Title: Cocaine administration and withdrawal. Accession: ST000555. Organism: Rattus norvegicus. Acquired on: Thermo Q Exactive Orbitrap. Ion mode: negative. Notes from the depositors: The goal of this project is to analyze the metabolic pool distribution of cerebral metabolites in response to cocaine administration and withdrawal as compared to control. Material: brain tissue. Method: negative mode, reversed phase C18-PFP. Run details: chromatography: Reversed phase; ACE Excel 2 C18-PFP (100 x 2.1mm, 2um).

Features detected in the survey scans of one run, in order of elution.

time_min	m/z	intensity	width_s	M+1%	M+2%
6.28	144.9	1.9e4	7	8	-
6.28	378.8	1.6e4	4	-	-
6.28	101.0	1.4e4	12	-	-
6.28	348.0	1.4e4	2	-	-
6.28	612.9	1.2e4	4	-	-
6.28	454.5	1.1e4	4	-	-
6.28	590.4	8.5e3	3	-	-
6.28	520.4	7.7e3	4	-	-
6.28	484.7	2.5e4	5	-	-
6.28	370.7	1.1e4	7	20	-
6.28	439.9	8.5e3	4	-	-
6.28	389.8	8.2e3	4	-	-
6.28	348.8	8.0e3	5	25	-
6.28	590.7	7.4e3	5	-	-
6.29	189.0	9.2e3	6	-	-
6.30	436.9	7.3e3	5	-	-
6.31	206.8	5.7e3	6	-	-
6.32	416.9	6.1e3	6	-	-
6.37	244.9	6.0e3	6	-	-
6.47	95.0	9.3e3	33	-	-
